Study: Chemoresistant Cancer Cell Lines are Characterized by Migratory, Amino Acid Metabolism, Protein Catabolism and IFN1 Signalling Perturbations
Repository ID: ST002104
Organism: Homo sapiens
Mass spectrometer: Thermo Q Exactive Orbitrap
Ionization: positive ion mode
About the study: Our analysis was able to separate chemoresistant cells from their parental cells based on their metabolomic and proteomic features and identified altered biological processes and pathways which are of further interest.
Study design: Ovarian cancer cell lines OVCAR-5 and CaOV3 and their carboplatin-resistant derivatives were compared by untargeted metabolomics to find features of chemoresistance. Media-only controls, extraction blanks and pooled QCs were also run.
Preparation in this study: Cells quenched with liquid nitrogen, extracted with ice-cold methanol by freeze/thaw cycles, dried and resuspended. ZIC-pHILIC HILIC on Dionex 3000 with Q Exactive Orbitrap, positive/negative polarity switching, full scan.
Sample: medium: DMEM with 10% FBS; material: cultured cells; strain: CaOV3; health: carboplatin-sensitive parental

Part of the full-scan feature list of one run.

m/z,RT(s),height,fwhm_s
132.1188,860,5.0e6,7
131.3129,860,2.4e6,15
980.8742,860,2.0e6,13
795.8702,860,1.8e6,6
595.9519,860,1.7e6,10
365.9873,860,1.5e6,10
711.8872,860,1.5e6,10
427.9878,860,1.4e6,11
1194.6941,860,1.2e6,5
741.9327,860,1.2e6,10
722.8786,860,9.7e5,8
1064.8543,861,1.7e6,10
753.8774,861,1.6e6,11
487.8693,861,1.3e6,20
1110.7138,861,1.3e6,15
657.9514,861,1.1e6,10
114.0665,862,3.3e6,17
790.9280,862,2.2e6,15
774.7872,862,2.2e6,13
1004.7497,862,2.0e6,9
628.8054,862,1.8e6,11
1088.7297,862,1.6e6,8
1148.8375,862,1.5e6,10
838.7829,862,1.4e6,6
942.7523,862,1.4e6,9
1126.8553,862,1.2e6,12
608.8214,862,1.2e6,12
387.9693,862,1.2e6,11
1210.8399,862,1.0e6,9
90.0551,863,6.9e6,14
216.0333,863,6.4e6,12
285.1281,863,4.8e6,8
282.0049,863,4.2e6,12
502.8576,863,3.0e6,22
836.7869,863,2.7e6,11
920.7677,863,2.7e6,7
706.9472,863,2.6e6,17
728.9271,863,2.5e6,11
498.9638,863,1.8e6,13
573.9698,863,1.8e6,11
874.9074,863,1.7e6,13
858.7685,863,1.6e6,12
321.9976,863,1.6e6,11
1016.8477,863,1.5e6,14
235.9218,863,1.4e6,10
328.0439,863,1.3e6,22
754.8030,863,1.3e6,9
489.9878,863,1.3e6,6
692.8029,863,1.2e6,12
624.9685,863,1.1e6,5
872.8732,863,1.1e6,11
440.8302,863,9.6e5,16
668.8244,864,4.3e6,11
690.8062,864,3.9e6,9
460.8412,864,3.0e6,18
752.8051,864,2.3e6,13
132.8472,864,2.2e6,11
670.8217,864,1.7e6,15
344.0053,864,1.7e6,12
87.0792,864,1.6e6,17
476.9813,864,1.3e6,15
824.8578,864,1.1e6,20
584.8422,865,4.8e6,16
522.8416,865,4.0e6,20
482.8229,865,1.6e6,15
1038.8277,865,1.1e6,11
566.8051,865,9.9e5,13
606.8241,866,4.2e6,15
334.8660,866,2.9e6,18
358.2448,866,2.8e6,12
438.8328,866,2.5e6,18
644.9456,866,2.1e6,15
702.9039,866,1.7e6,15
524.8395,866,1.6e6,18
703.4980,866,1.5e6,56
870.8668,866,1.5e6,14
511.9710,866,1.4e6,10
954.8502,866,1.1e6,14
273.9918,866,9.7e5,9
398.8404,867,5.9e6,19
376.8585,867,3.9e6,24
400.8378,867,2.2e6,18
544.8246,867,2.0e6,15
504.8053,867,1.9e6,17
786.8868,867,1.8e6,14
586.8389,867,1.7e6,16
378.8558,867,1.5e6,25
247.0167,867,1.3e6,24
233.9993,867,1.2e6,11
132.0482,867,1.2e6,12
623.9672,867,1.1e6,15
1062.7081,867,1.1e6,15
908.8409,867,1.0e6,18
354.8768,868,6.0e6,28
438.8593,868,4.9e6,20
560.9642,868,3.9e6,19
248.9126,868,3.1e6,41
356.8739,868,2.1e6,22
642.8005,868,1.9e6,21
440.8570,868,1.7e6,23
434.8174,868,1.6e6,29
287.0353,868,1.3e6,21
726.7812,868,1.3e6,15
702.4963,868,4.5e6,125
132.1156,868,4.3e6,10
764.9072,868,2.4e6,15
128.9362,868,1.8e6,10
644.7971,868,1.5e6,28
512.9586,868,1.2e6,16
240.0332,868,1.1e6,15
932.8656,868,1.0e6,14
518.7997,868,9.7e5,13
262.0151,868,9.5e5,10
450.9578,868,9.4e5,21
248.9960,869,3.4e6,18
598.9386,869,2.6e6,15
428.9759,869,2.4e6,13
654.8992,869,2.0e6,18
371.0170,869,2.0e6,15
222.0229,869,1.5e6,14
560.8150,869,1.4e6,32
173.0299,869,1.4e6,14
498.8154,869,1.3e6,28
766.9012,869,1.2e6,13
693.0217,869,1.1e6,8
760.8626,869,9.5e5,17
812.7621,869,9.4e5,10
952.7020,869,9.4e5,16
332.8947,870,5.8e6,26
294.8733,870,5.1e6,25
272.8914,870,3.8e6,36
282.9932,870,3.4e6,43
416.8772,870,3.1e6,21
680.9234,870,3.0e6,17
848.8829,870,1.9e6,13
462.8385,870,1.2e6,15
536.9383,870,1.2e6,12
810.7627,870,1.1e6,17
186.9958,870,1.1e6,21
418.8748,870,1.0e6,20
534.9406,871,3.6e6,16
132.0393,871,2.5e6,9
558.8180,871,2.5e6,24
390.8276,871,2.5e6,23
456.7992,871,2.1e6,18
496.8187,871,2.0e6,26
664.7821,871,1.7e6,19
580.7997,871,1.6e6,22
656.8951,871,1.6e6,16
682.9193,871,1.4e6,12
990.8254,871,1.3e6,8
798.8335,871,1.0e6,13
954.6996,871,1.0e6,14
306.0047,871,1.0e6,12
190.0711,872,3.3e6,13
151.0481,872,3.1e6,13
367.0659,872,2.2e6,16
476.8335,872,2.2e6,40
334.8914,872,2.0e6,23
458.7967,872,1.3e6,17
463.0571,872,1.2e6,14
676.8803,872,1.0e6,15
762.8582,872,1.0e6,16
257.9995,872,1.0e6,16
880.8208,872,9.4e5,16
228.9017,873,6.1e6,39
350.8349,873,5.4e6,39
570.9167,873,4.6e6,19
203.0157,873,1.7e6,15
392.8247,873,1.5e6,25
389.0484,873,1.5e6,12
366.9753,873,1.4e6,17
906.8448,873,1.3e6,12
592.8985,873,1.2e6,21
822.8613,873,1.1e6,15
882.8171,873,9.8e5,16
164.9481,874,2.1e6,42
738.8806,874,1.8e6,15
618.9216,874,1.6e6,18
582.7969,874,1.0e6,21
572.9146,875,2.6e6,19
104.9925,875,2.6e6,20
110.0715,876,5.3e6,15
188.9093,876,4.8e6,56
474.8360,876,3.6e6,35
740.8761,876,1.3e6,17
583.9408,876,1.0e6,7
433.9166,876,9.7e5,11
200.0409,877,4.6e6,20
352.8320,877,3.2e6,40
309.9865,877,1.8e6,16
375.9577,877,1.4e6,10
203.0374,877,1.2e6,10
282.0560,878,2.1e6,20
180.0868,878,1.8e6,17
331.9943,878,1.6e6,15
203.0726,878,1.5e6,33
128.9719,878,1.2e6,5
263.9776,878,1.1e6,16
212.0952,878,6.8e6,21
414.8327,878,1.6e6,46
415.9765,878,1.0e6,16
102.0552,879,6.8e6,15
202.0688,879,4.9e6,25
353.9761,879,1.8e6,12
557.9176,879,1.6e6,14
238.0922,879,1.5e6,25
203.0332,879,1.4e6,13
157.0740,879,1.2e6,22
447.9116,879,9.8e5,12
269.9937,880,6.1e6,14
327.9523,880,4.0e6,15
290.0847,880,3.5e6,15
204.0222,880,2.1e6,16
312.0668,880,1.7e6,13
470.1441,880,1.5e6,19
329.9495,880,1.5e6,15
345.9491,880,1.2e6,19
279.9765,880,1.2e6,10
184.0874,880,1.2e6,7
305.9704,880,1.2e6,18
260.0741,881,6.2e6,22
230.0958,881,5.2e6,13
174.0116,881,3.9e6,13
159.9960,881,3.5e6,13
261.9807,881,3.0e6,15
186.0115,881,2.8e6,14
317.0963,881,2.1e6,12
305.0696,881,1.8e6,12
385.9109,881,1.6e6,15
239.9831,881,1.6e6,11
402.0514,881,1.6e6,15
229.1183,881,1.5e6,23
460.0103,881,1.4e6,15
337.9348,881,1.2e6,13
268.1027,881,1.1e6,12
641.9002,881,9.5e5,12
134.0190,882,5.6e6,14
142.0477,882,4.6e6,10
297.9418,882,2.1e6,14
231.9703,882,2.0e6,12
389.9524,882,1.6e6,16
411.9348,882,1.3e6,15
363.9290,882,1.1e6,14
387.9080,882,1.1e6,16
462.0077,882,1.1e6,18
128.9669,882,1.0e6,25
533.8912,882,9.5e5,12
243.9700,883,1.9e6,13
363.0280,883,1.2e6,13
381.9258,884,1.3e6,22
289.9286,884,1.2e6,16
279.9467,885,3.8e6,16
281.9439,885,2.3e6,15
301.9285,885,2.1e6,15
339.9026,885,1.9e6,13
355.9006,885,1.4e6,12
531.8941,885,1.1e6,15
403.9086,885,1.0e6,23
184.1015,886,3.6e6,8
223.9852,886,2.8e6,16
347.0955,886,2.6e6,11
337.9054,886,1.9e6,14
291.9259,886,1.3e6,12
250.9096,886,1.2e6,46
303.9258,886,1.2e6,15
184.0464,887,3.4e6,15
191.9776,887,3.2e6,12
184.0042,887,1.1e6,10
657.9177,887,9.9e5,8
515.0781,887,9.4e5,9
184.0958,888,4.4e6,17
266.0108,888,2.4e6,15
184.0384,888,2.2e6,11
184.1403,888,2.1e6,15
353.0581,888,1.9e6,15
268.0298,888,1.8e6,15
287.9931,888,1.3e6,9
184.0417,889,2.5e6,19
396.0190,889,2.1e6,14
408.7935,889,2.1e6,34
98.9844,889,1.7e6,19
401.9132,889,1.3e6,14
325.9884,889,1.2e6,14
856.7929,889,1.1e6,34
605.8716,889,1.1e6,13
431.9959,890,6.4e6,14
389.1214,890,4.6e6,14
489.9549,890,3.8e6,13
285.9958,890,3.8e6,17
124.9997,890,3.5e6,16
616.7759,890,1.4e6,31
400.7811,890,1.2e6,41
575.9285,890,9.9e5,21
513.1397,891,1.5e6,11
343.9544,891,1.4e6,15
206.0292,891,1.3e6,14
340.7612,891,1.1e6,13
453.9782,891,1.1e6,15
264.0139,892,6.0e6,17
547.9140,892,2.1e6,11
549.9104,892,1.6e6,12
607.8684,892,1.5e6,14
289.0797,892,1.3e6,15
443.1404,892,1.2e6,12
468.7498,892,1.1e6,45
650.7088,892,9.7e5,16
573.9356,892,9.5e5,11
476.3290,893,6.4e6,163
146.9819,893,4.3e6,19
491.9520,893,2.5e6,14
86.0965,893,1.6e6,19
267.0977,893,1.3e6,13
379.9301,893,1.3e6,22
284.8632,894,6.8e6,53
286.8602,894,4.4e6,51
308.8682,894,2.3e6,47
194.1027,894,2.2e6,19
410.7904,894,2.0e6,39
235.0804,894,1.4e6,36
158.1654,894,1.3e6,56
714.8537,894,9.8e5,37
342.8218,895,2.5e6,39
412.8354,895,2.5e6,42
630.8728,895,2.0e6,14
532.7950,895,1.9e6,23
564.7286,895,1.2e6,12
362.2415,895,1.2e6,23
934.5886,895,1.0e6,15
806.7431,895,9.9e5,15
946.6870,895,9.6e5,19
306.8712,896,3.5e6,46
184.1055,896,2.9e6,7
450.8097,896,2.4e6,40
534.7923,896,1.7e6,31
206.0237,896,1.4e6,15
206.0927,896,1.2e6,6
948.6834,896,1.2e6,10
452.8071,896,1.2e6,34
772.8121,896,9.5e5,30
395.2153,897,3.2e6,48
242.0771,897,1.4e6,12
458.8662,897,1.3e6,19
688.8305,897,1.2e6,23
576.8288,897,1.2e6,16
566.8748,897,1.2e6,15
720.7649,897,1.1e6,20
618.7732,897,1.1e6,36
694.7422,897,1.1e6,7
548.8878,897,9.5e5,16
664.8018,897,9.5e5,12
496.8431,898,3.3e6,15
404.9493,898,2.6e6,15
434.8864,898,2.4e6,20
282.8446,898,2.3e6,35
224.9691,898,2.1e6,14
554.7991,898,1.6e6,18
508.9167,898,1.5e6,21
477.3317,898,1.3e6,84
248.8650,898,1.3e6,48
299.9599,898,1.0e6,13
414.1404,898,1.0e6,28
686.8336,898,9.6e5,17
402.9522,899,3.0e6,27
546.8911,899,2.9e6,22
263.0082,899,2.0e6,17
628.8747,899,1.6e6,35
662.8069,899,1.6e6,14
578.8258,899,1.5e6,25
522.8660,899,1.5e6,13
284.9904,899,1.4e6,18
460.9110,899,1.4e6,10
510.9139,899,1.3e6,16
463.0567,899,1.0e6,11
128.9704,899,9.7e5,26
261.0113,899,6.1e6,19
176.0555,899,5.1e6,11
520.8670,899,3.3e6,16
544.8936,899,3.1e6,29
340.9518,899,3.0e6,24
436.8835,899,2.6e6,15
518.8693,899,2.4e6,23
604.8496,899,1.9e6,15
342.9489,899,1.9e6,16
556.9918,899,1.7e6,12
224.8860,899,1.5e6,25
482.8929,899,1.4e6,17
612.7567,899,1.3e6,25
438.8823,899,1.3e6,15
830.7711,899,1.2e6,26
674.9057,899,1.2e6,15
972.7095,899,1.1e6,14
580.8227,899,1.0e6,18
668.7183,899,1.0e6,15
746.7899,899,1.0e6,14
914.7516,899,9.9e5,12
884.5406,899,9.7e5,11
494.8429,900,5.1e6,20
499.0337,900,3.5e6,15
492.8458,900,3.4e6,17
